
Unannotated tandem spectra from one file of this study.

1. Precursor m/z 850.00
peaks = {62.0000: 38, 63.0000: 37, 64.0000: 10, 75.0000: 29, 85.0000: 100, 100.0000: 88, 102.0000: 23, 103.0000: 22, 106.0000: 38, 140.0000: 22, 158.0000: 15, 162.0000: 12, 183.0000: 17, 184.0000: 8, 185.0000: 20, 186.0000: 14, 196.0000: 43, 197.0000: 27, 198.0000: 26, 231.0000: 22, 233.0000: 27, 234.0000: 12, 235.0000: 12, 243.0000: 8, 267.0000: 20, 269.0000: 22, 271.0000: 10, 305.0000: 17}

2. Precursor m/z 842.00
peaks = {84.0000: 66, 107.0000: 92, 108.0000: 100, 142.0000: 40, 143.0000: 53, 144.0000: 66, 166.0000: 31, 177.0000: 39, 178.0000: 70, 203.0000: 68, 204.0000: 37, 205.0000: 51, 214.0000: 70, 215.0000: 57, 216.0000: 32, 237.0000: 49, 356.0000: 35, 358.0000: 38, 406.0000: 32, 408.0000: 62, 410.0000: 59, 412.0000: 33, 426.0000: 43, 428.0000: 43, 496.0000: 52, 498.0000: 81, 500.0000: 50, 502.0000: 38}

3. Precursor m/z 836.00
peaks = {74.0000: 33, 75.0000: 25, 92.0000: 31, 97.0000: 27, 98.0000: 29, 99.0000: 24, 108.0000: 25, 109.0000: 25, 110.0000: 35, 122.0000: 25, 127.0000: 33, 128.0000: 26, 149.0000: 26, 184.0000: 75, 186.0000: 25, 207.0000: 27, 219.0000: 34, 254.0000: 100, 256.0000: 92, 258.0000: 32, 277.0000: 42, 279.0000: 48, 305.0000: 54, 307.0000: 65, 309.0000: 35, 368.0000: 51, 370.0000: 63, 372.0000: 32}

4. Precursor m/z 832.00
peaks = {132.0000: 100, 194.0000: 21, 223.0000: 30, 224.0000: 34, 226.0000: 52, 245.0000: 66, 272.0000: 42, 274.0000: 47, 276.0000: 30, 281.0000: 18, 296.0000: 74, 298.0000: 73, 302.0000: 40, 335.0000: 16, 336.0000: 21, 366.0000: 33, 371.0000: 4, 375.0000: 6, 403.0000: 7, 405.0000: 26, 407.0000: 44, 408.0000: 9, 409.0000: 22, 418.0000: 4, 429.0000: 4, 484.0000: 5, 486.0000: 13, 488.0000: 10}

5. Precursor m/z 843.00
peaks = {100.0000: 23, 113.0000: 35, 140.0000: 38, 206.0000: 9, 247.0000: 21, 262.0000: 22, 270.0000: 13, 340.0000: 22, 341.0000: 56, 342.0000: 54, 343.0000: 100, 344.0000: 42, 345.0000: 47, 346.0000: 8, 405.0000: 8, 407.0000: 16, 408.0000: 6, 409.0000: 15, 410.0000: 5, 411.0000: 7, 422.0000: 6, 424.0000: 6, 501.0000: 15, 502.0000: 7, 503.0000: 26, 504.0000: 7, 505.0000: 17, 507.0000: 5}

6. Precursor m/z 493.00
peaks = {62.0000: 10, 74.0000: 28, 84.0000: 13, 97.0000: 26, 105.0000: 10, 107.0000: 17, 108.0000: 20, 109.0000: 38, 143.0000: 12, 152.0000: 11, 153.0000: 12, 165.0000: 11, 167.0000: 28, 169.0000: 27, 178.0000: 13, 179.0000: 18, 197.0000: 10, 241.0000: 10, 304.0000: 77, 305.0000: 14, 306.0000: 100, 307.0000: 15, 308.0000: 46, 310.0000: 10, 374.0000: 27, 376.0000: 54, 378.0000: 41, 380.0000: 18}

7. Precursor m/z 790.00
peaks = {105.0000: 100, 107.0000: 16, 119.0000: 11, 120.0000: 10, 126.0000: 2, 134.0000: 7, 185.0000: 8, 200.0000: 4, 215.0000: 4, 217.0000: 3, 229.0000: 4, 257.0000: 3, 260.0000: 3, 263.0000: 13, 264.0000: 4, 265.0000: 22, 266.0000: 4, 267.0000: 17, 277.0000: 3, 282.0000: 4, 289.0000: 3, 326.0000: 3, 375.0000: 3, 482.0000: 5, 483.0000: 2, 484.0000: 8, 485.0000: 3, 486.0000: 5}
